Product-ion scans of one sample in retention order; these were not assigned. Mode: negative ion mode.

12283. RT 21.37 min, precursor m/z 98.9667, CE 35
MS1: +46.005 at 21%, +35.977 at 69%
<m_z>60.993 89.667 51.309</m_z>
<relInt>100 33 28</relInt>

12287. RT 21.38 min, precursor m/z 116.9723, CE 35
<m_z>59.013 99.926 105.034</m_z>
<relInt>100 72 42</relInt>

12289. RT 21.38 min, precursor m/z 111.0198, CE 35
<m_z>80.471 97.121</m_z>
<relInt>100 85</relInt>

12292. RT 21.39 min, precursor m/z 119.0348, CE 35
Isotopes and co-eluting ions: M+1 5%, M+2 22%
<m_z>59.014</m_z>
<relInt>100</relInt>

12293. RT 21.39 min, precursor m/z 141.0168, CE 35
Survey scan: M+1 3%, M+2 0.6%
<m_z>59.014</m_z>
<relInt>100</relInt>

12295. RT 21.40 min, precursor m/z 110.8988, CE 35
<m_z>80.119 67.867 59.889 53.974 89.444 62.755 52.157 103.577 50.279 107.573</m_z>
<relInt>100 80 78 78 77 74 73 72 71 71</relInt>

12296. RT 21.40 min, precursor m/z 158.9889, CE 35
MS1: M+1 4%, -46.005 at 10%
<m_z>59.014 61.018 60.993 60.017</m_z>
<relInt>100 5 4 3</relInt>

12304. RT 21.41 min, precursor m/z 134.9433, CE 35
<m_z>59.013 99.925 60.993 90.935 85.903</m_z>
<relInt>100 84 62 60 55</relInt>

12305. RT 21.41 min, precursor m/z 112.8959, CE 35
<m_z>68.995 90.160 110.651 65.619 50.615 54.156</m_z>
<relInt>100 58 52 47 45 41</relInt>

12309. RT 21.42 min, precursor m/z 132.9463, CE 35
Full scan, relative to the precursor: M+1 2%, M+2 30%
<m_z>59.013 79.512 69.127 119.348 63.709 64.772 115.107 80.608 50.580 70.159</m_z>
<relInt>100 21 19 16 16 15 15 15 15 15</relInt>

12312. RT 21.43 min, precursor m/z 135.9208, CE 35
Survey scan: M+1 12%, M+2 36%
<m_z>61.988 91.074 60.046 98.120 74.966 56.005</m_z>
<relInt>100 13 13 13 13 12</relInt>

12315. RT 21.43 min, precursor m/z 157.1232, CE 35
<m_z>59.014</m_z>
<relInt>100</relInt>

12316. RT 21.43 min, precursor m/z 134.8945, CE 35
<m_z>134.894 59.013 99.925 72.074 89.863 73.910</m_z>
<relInt>100 50 38 26 23 22</relInt>

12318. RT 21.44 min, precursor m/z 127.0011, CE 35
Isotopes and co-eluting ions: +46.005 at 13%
<m_z>59.014 119.582 114.578 79.848 100.911 89.002 61.624 98.278 51.413 60.745</m_z>
<relInt>100 15 15 14 14 13 13 13 12 12</relInt>

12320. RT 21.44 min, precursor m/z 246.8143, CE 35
<m_z>108.902 175.076 176.084 110.899 156.892 140.023 59.937</m_z>
<relInt>100 51 38 36 22 16 15</relInt>

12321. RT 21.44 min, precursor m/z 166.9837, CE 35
<m_z>148.973 166.983 138.952 102.046</m_z>
<relInt>100 82 64 53</relInt>

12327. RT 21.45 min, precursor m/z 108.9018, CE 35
<m_z>95.986 108.902 96.115 103.058 60.906</m_z>
<relInt>100 96 91 89 84</relInt>

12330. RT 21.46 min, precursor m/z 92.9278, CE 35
<m_z>65.014 70.652 52.774 79.628 53.287 85.806 57.255 62.973</m_z>
<relInt>100 49 47 47 43 41 41 40</relInt>

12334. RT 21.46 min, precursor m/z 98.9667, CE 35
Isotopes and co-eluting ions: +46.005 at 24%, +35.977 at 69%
<m_z>60.993 79.081 86.248 97.383 76.157 83.631 64.250 53.586</m_z>
<relInt>100 51 50 48 47 44 44 39</relInt>

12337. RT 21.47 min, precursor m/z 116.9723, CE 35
<m_z>59.013 99.925 66.602 60.726 69.666</m_z>
<relInt>100 76 43 43 42</relInt>

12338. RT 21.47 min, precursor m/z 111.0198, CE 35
<m_z>111.019 105.140 51.029</m_z>
<relInt>100 80 77</relInt>

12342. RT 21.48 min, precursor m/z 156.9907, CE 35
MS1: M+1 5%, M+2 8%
<m_z>59.014</m_z>
<relInt>100</relInt>

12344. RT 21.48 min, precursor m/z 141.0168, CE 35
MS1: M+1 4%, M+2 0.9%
<m_z>59.014</m_z>
<relInt>100</relInt>

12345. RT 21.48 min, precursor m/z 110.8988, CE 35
<m_z>93.798 53.443 51.104 84.067 92.457 66.754</m_z>
<relInt>100 94 92 92 86 77</relInt>

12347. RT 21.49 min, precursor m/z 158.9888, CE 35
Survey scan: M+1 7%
<m_z>59.014 61.018 60.017 60.993</m_z>
<relInt>100 4 2 2</relInt>

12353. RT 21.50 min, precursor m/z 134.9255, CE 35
<m_z>99.925 107.050 59.013 70.060 118.909</m_z>
<relInt>100 82 68 59 58</relInt>

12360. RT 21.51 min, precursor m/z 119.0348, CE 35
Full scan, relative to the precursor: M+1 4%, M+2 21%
<m_z>59.014</m_z>
<relInt>100</relInt>

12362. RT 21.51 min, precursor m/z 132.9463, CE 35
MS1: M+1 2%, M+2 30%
<m_z>59.013 97.060 114.128 123.086 56.064 58.959</m_z>
<relInt>100 32 29 29 28 25</relInt>

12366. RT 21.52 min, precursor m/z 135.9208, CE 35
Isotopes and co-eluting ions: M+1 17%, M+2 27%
<m_z>61.988 127.946 81.508 61.549 89.517 107.418 52.234</m_z>
<relInt>100 15 15 15 15 15 13</relInt>

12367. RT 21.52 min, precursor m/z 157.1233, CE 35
<m_z>59.014</m_z>
<relInt>100</relInt>

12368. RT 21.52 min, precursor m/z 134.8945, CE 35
<m_z>134.894 59.013 99.925 65.014 90.935 55.062 107.050</m_z>
<relInt>100 48 32 28 28 22 21</relInt>

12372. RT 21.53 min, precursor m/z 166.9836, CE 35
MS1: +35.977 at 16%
<m_z>148.973 123.868 162.683 66.590 63.343 159.252 81.096 55.157</m_z>
<relInt>100 61 56 56 51 50 50 48</relInt>

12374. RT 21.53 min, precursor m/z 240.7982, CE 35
<m_z>59.014 92.928 110.899 108.902 149.997 150.016 150.003 150.009 153.176 85.085</m_z>
<relInt>100 37 37 28 23 23 22 21 18 18</relInt>

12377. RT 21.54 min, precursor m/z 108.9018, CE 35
<m_z>94.841 100.069 51.703 55.902 91.395 53.424 63.320 66.911</m_z>
<relInt>100 89 84 80 77 75 75 73</relInt>

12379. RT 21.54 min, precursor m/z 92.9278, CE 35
<m_z>65.014 59.014 55.524 52.656 50.248 55.143 75.054</m_z>
<relInt>100 46 36 36 35 34 33</relInt>

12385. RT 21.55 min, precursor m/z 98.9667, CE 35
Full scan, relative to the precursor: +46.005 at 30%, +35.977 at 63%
<m_z>60.993 63.473 58.024 78.010 92.280 90.289 54.611</m_z>
<relInt>100 31 27 24 24 23 22</relInt>

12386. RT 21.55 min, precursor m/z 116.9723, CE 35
<m_z>59.013 99.925 60.760 102.160 53.509 51.648 77.548 54.724 91.434</m_z>
<relInt>100 97 46 45 43 42 39 39 39</relInt>

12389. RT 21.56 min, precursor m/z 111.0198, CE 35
<m_z>111.019 98.953 82.227 80.308 68.771 60.653 93.861</m_z>
<relInt>100 90 79 78 77 77 75</relInt>

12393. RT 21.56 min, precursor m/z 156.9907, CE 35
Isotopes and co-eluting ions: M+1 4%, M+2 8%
<m_z>59.014</m_z>
<relInt>100</relInt>

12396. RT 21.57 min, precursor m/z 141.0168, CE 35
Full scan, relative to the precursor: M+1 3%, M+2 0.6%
<m_z>59.014</m_z>
<relInt>100</relInt>

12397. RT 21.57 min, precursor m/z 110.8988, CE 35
<m_z>60.050 55.636 60.862 60.520 50.214 82.239 61.042</m_z>
<relInt>100 95 94 92 90 89 88</relInt>

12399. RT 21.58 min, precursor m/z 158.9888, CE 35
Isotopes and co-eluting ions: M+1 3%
<m_z>59.014 61.018 60.017 60.993</m_z>
<relInt>100 5 3 3</relInt>

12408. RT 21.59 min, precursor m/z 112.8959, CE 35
<m_z>68.995 62.011 93.888 87.890 71.881</m_z>
<relInt>100 55 55 51 51</relInt>

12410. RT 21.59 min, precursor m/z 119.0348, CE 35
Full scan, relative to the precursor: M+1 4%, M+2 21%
<m_z>59.014</m_z>
<relInt>100</relInt>

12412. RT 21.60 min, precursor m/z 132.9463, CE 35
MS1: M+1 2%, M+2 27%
<m_z>59.014 55.382 125.850 79.878 59.302</m_z>
<relInt>100 20 20 18 17</relInt>

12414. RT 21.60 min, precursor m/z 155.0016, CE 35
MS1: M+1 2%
<m_z>59.014 76.970</m_z>
<relInt>100 2</relInt>

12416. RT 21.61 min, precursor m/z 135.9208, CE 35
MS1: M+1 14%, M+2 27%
<m_z>61.988 83.227 55.009 109.451 114.409 56.147 104.822</m_z>
<relInt>100 15 15 14 13 13 12</relInt>

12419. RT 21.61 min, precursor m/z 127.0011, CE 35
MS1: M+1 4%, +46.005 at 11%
<m_z>59.014 77.860 84.634 72.188 53.576 51.468 57.063 116.007 87.839 117.469</m_z>
<relInt>100 13 13 13 11 11 11 11 11 10</relInt>

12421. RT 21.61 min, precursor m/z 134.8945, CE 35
<m_z>134.894 99.925 107.049 76.041 71.973 70.023 59.013 50.034</m_z>
<relInt>100 60 57 38 37 36 36 30</relInt>

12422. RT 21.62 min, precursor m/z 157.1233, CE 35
<m_z>59.014</m_z>
<relInt>100</relInt>

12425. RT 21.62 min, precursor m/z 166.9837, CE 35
<m_z>148.972 166.983 150.014 150.020 138.952 105.042</m_z>
<relInt>100 97 68 56 54 48</relInt>

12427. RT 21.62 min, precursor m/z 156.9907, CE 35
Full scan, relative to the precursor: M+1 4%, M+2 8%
<m_z>59.014</m_z>
<relInt>100</relInt>

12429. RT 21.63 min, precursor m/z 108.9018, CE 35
<m_z>93.218 55.379 86.545 98.042 56.392 68.975</m_z>
<relInt>100 95 85 84 80 79</relInt>

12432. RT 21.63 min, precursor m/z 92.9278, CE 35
<m_z>65.014 59.013 82.922 55.974</m_z>
<relInt>100 94 48 42</relInt>

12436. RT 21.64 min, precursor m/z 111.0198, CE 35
<m_z>111.020 55.771 80.433 103.559 72.921 55.796</m_z>
<relInt>100 83 82 76 72 64</relInt>

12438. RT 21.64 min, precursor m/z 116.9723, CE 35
<m_z>59.013 99.925 55.998 72.016 107.023 51.981</m_z>
<relInt>100 82 36 36 33 31</relInt>

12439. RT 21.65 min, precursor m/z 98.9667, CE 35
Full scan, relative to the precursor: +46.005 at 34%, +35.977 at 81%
<m_z>60.993 55.918 51.985 60.084</m_z>
<relInt>100 31 29 27</relInt>

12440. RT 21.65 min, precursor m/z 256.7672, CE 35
<m_z>108.902 59.014 80.962 188.145 105.981 80.076</m_z>
<relInt>100 86 14 13 13 12</relInt>

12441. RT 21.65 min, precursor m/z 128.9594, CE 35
<m_z>106.169 87.003 66.430 65.293 53.801 95.397 80.055 53.522</m_z>
<relInt>100 92 92 88 86 86 83 82</relInt>

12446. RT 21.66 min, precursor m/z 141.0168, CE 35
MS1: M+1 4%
<m_z>59.014</m_z>
<relInt>100</relInt>

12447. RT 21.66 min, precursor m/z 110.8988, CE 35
<m_z>66.040 52.971 59.023 70.918 92.867 58.917 66.061 98.970 71.093</m_z>
<relInt>100 97 95 95 93 92 90 85 78</relInt>

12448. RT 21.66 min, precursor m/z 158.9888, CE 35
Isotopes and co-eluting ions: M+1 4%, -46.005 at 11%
<m_z>59.014 61.018 60.017 60.993</m_z>
<relInt>100 5 3 2</relInt>

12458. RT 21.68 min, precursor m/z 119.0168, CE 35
<m_z>59.014</m_z>
<relInt>100</relInt>

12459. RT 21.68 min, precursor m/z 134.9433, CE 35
<m_z>107.050 59.013 85.873 57.974 98.931</m_z>
<relInt>100 85 74 72 67</relInt>

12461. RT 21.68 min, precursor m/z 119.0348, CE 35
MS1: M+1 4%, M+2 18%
<m_z>59.014</m_z>
<relInt>100</relInt>

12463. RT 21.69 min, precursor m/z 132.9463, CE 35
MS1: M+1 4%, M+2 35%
<m_z>59.013 65.926 83.996 53.974</m_z>
<relInt>100 25 24 23</relInt>

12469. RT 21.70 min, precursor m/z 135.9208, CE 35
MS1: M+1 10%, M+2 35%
<m_z>61.988 52.893 52.025 63.941</m_z>
<relInt>100 19 17 15</relInt>

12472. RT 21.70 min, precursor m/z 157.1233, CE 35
<m_z>59.014</m_z>
<relInt>100</relInt>

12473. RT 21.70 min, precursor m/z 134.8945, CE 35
<m_z>134.894 59.013 99.926 107.050 113.140 90.991 124.916</m_z>
<relInt>100 86 64 53 47 43 43</relInt>

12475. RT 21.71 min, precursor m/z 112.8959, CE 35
<m_z>68.995 80.337 85.882 96.785 91.052 73.502 75.719</m_z>
<relInt>100 98 89 87 87 78 72</relInt>

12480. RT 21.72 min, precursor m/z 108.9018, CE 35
<m_z>65.161 92.605 105.458 88.909 56.712 63.600 67.681</m_z>
<relInt>100 95 92 91 90 87 86</relInt>

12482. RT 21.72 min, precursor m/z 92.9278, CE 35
<m_z>65.014 55.581 59.013 59.452 71.269 66.536 54.224 64.938 66.228</m_z>
<relInt>100 58 50 50 49 45 44 42 38</relInt>

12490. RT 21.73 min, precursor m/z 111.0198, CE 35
<m_z>66.523 70.386 50.164 57.280 67.099 63.894 100.963 70.773</m_z>
<relInt>100 78 76 72 72 70 70 67</relInt>

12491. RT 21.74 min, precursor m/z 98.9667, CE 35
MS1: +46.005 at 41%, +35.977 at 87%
<m_z>60.993 63.429 80.178 84.592 57.139</m_z>
<relInt>100 44 44 43 38</relInt>

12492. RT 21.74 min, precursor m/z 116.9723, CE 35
<m_z>99.925 59.013 70.082 104.925 97.938</m_z>
<relInt>100 96 45 43 42</relInt>

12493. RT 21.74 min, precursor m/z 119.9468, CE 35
<m_z>59.014 60.017</m_z>
<relInt>100 7</relInt>

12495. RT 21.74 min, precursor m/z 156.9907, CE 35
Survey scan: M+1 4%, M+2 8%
<m_z>59.014</m_z>
<relInt>100</relInt>

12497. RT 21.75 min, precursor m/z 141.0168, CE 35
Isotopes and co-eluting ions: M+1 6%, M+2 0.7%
<m_z>59.014</m_z>
<relInt>100</relInt>

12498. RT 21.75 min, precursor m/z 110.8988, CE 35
<m_z>94.770 97.446 85.355 62.775 72.068 82.158 71.093 74.855 64.405 58.587</m_z>
<relInt>100 96 95 94 91 90 90 89 87 85</relInt>

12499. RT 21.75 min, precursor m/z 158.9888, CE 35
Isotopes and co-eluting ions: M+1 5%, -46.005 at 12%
<m_z>59.014 61.018 60.993 60.017</m_z>
<relInt>100 6 3 2</relInt>

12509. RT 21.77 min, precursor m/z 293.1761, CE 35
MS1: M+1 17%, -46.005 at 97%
<m_z>221.154 236.105 220.146 214.141</m_z>
<relInt>100 61 58 18</relInt>

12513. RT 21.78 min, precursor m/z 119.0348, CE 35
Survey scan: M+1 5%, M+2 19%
<m_z>59.014</m_z>
<relInt>100</relInt>

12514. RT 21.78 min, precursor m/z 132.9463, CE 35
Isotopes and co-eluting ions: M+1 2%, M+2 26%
<m_z>59.013 123.960 107.966 126.834</m_z>
<relInt>100 26 24 21</relInt>

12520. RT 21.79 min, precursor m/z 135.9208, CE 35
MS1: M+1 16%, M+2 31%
<m_z>61.988 71.827 73.338 69.285 71.783 89.882 107.773</m_z>
<relInt>100 16 16 15 15 14 13</relInt>

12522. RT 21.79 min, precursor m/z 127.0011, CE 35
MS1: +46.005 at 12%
<m_z>59.014 114.040 79.367</m_z>
<relInt>100 12 11</relInt>

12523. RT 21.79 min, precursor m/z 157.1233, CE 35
<m_z>59.014</m_z>
<relInt>100</relInt>

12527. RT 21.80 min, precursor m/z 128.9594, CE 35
<m_z>89.129 51.376 84.486 81.293 111.044 97.323 53.518 84.756 52.021 68.362</m_z>
<relInt>100 96 94 91 90 90 89 84 83 79</relInt>

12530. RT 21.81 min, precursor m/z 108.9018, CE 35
<m_z>87.641 108.902 53.689 57.292 57.479 78.438</m_z>
<relInt>100 92 87 86 86 86</relInt>

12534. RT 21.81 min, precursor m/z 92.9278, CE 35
<m_z>65.014 59.013 60.998 69.939</m_z>
<relInt>100 41 31 29</relInt>

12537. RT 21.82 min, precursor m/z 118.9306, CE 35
<m_z>59.014</m_z>
<relInt>100</relInt>

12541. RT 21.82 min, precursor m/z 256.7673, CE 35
<m_z>108.902 59.014 112.954 109.130 126.041 77.008 99.101 200.966 178.984 229.001</m_z>
<relInt>100 76 14 13 13 13 13 13 13 12</relInt>

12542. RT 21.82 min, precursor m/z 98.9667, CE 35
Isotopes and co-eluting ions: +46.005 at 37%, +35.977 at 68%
<m_z>60.993 61.623 50.842 51.201 56.324 70.520 54.639 88.610 63.551 75.568</m_z>
<relInt>100 37 35 31 31 30 30 30 29 28</relInt>

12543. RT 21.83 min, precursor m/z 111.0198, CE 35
<m_z>78.179 104.471 105.926 61.487 76.548 62.969</m_z>
<relInt>100 97 96 89 82 77</relInt>

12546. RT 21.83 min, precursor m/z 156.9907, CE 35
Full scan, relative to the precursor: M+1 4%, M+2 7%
<m_z>59.014</m_z>
<relInt>100</relInt>

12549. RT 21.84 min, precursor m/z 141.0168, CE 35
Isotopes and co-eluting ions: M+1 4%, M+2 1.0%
<m_z>59.014</m_z>
<relInt>100</relInt>

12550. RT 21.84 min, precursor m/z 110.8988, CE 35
<m_z>77.999 80.056 66.035 66.048 58.048 80.072 86.913 100.986 109.126 61.910</m_z>
<relInt>100 76 70 67 66 66 65 64 64 61</relInt>

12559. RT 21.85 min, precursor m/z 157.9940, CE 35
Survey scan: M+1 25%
<m_z>59.014 60.017</m_z>
<relInt>100 27</relInt>

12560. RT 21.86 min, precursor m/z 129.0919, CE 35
<m_z>78.080 71.090 64.033 118.960</m_z>
<relInt>100 87 87 79</relInt>

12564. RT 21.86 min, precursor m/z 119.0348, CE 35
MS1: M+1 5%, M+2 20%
<m_z>59.014</m_z>
<relInt>100</relInt>

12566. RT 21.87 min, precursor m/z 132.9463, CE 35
<m_z>59.013 85.911 85.020 73.029</m_z>
<relInt>100 32 24 23</relInt>

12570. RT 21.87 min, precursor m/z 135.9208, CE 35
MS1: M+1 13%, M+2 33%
<m_z>61.988 108.169 97.453 59.393 60.831 132.418 80.650 104.457 75.678 62.280</m_z>
<relInt>100 20 20 19 17 17 16 16 16 15</relInt>

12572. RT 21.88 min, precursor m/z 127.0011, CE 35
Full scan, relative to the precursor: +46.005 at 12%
<m_z>59.014 67.083 117.073 80.932 123.043</m_z>
<relInt>100 13 12 12 11</relInt>

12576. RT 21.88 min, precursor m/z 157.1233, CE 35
<m_z>59.014</m_z>
<relInt>100</relInt>

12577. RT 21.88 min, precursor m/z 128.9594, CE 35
<m_z>56.500 108.786 92.610 118.533 124.535 58.393 69.987 63.180 50.247 58.184</m_z>
<relInt>100 97 95 92 92 88 86 80 76 74</relInt>

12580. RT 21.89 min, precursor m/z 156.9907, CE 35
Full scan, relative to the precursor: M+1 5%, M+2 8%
<m_z>59.014</m_z>
<relInt>100</relInt>

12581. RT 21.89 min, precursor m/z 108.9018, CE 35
<m_z>78.722 67.256 87.571 76.118 83.570 79.570 97.367</m_z>
<relInt>100 99 98 97 97 94 88</relInt>

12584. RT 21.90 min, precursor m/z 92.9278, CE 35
<m_z>65.014 59.013 57.966 59.953</m_z>
<relInt>100 81 58 49</relInt>

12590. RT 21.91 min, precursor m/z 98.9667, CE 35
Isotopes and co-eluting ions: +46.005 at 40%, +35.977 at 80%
<m_z>60.993 92.197 55.765 51.185 79.323 77.405 66.776 63.176 62.817</m_z>
<relInt>100 43 38 36 35 33 32 32 32</relInt>

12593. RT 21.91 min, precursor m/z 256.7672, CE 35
<m_z>108.901 59.014 137.084</m_z>
<relInt>100 86 15</relInt>

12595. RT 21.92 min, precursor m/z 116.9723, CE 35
<m_z>99.925 59.013 90.905 91.024 80.885 53.043 57.943</m_z>
<relInt>100 78 45 41 39 34 33</relInt>

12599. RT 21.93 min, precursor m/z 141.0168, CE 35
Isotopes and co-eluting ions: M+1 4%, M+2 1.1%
<m_z>59.014</m_z>
<relInt>100</relInt>

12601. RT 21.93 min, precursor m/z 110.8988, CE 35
<m_z>99.391 97.549 99.259 61.647 60.224 98.861 72.683 57.975 56.203</m_z>
<relInt>100 98 97 96 95 94 91 91 84</relInt>

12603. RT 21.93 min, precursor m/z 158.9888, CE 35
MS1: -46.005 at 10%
<m_z>59.014 61.018 60.017</m_z>
<relInt>100 7 4</relInt>

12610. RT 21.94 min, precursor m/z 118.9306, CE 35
<m_z>59.014</m_z>
<relInt>100</relInt>

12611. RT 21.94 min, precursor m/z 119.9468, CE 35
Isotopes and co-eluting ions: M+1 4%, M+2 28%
<m_z>59.014 60.017</m_z>
<relInt>100 7</relInt>

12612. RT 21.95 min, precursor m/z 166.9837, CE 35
<m_z>150.001 149.988 149.995 107.994 130.947</m_z>
<relInt>100 91 87 78 69</relInt>

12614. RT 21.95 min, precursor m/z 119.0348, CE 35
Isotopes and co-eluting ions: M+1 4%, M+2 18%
<m_z>59.014</m_z>
<relInt>100</relInt>

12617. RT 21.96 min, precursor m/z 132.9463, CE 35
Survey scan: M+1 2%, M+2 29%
<m_z>59.013 90.013 79.974 51.964 54.013</m_z>
<relInt>100 24 24 21 20</relInt>

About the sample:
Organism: Vibrio cholerae
Acquired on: Thermo Fusion Orbitrap
Study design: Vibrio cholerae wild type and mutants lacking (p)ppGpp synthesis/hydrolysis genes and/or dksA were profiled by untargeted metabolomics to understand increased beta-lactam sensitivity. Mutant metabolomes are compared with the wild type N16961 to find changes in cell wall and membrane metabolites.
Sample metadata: method: hilic neg; strain: N16961 background; material: bacterial cells
Project: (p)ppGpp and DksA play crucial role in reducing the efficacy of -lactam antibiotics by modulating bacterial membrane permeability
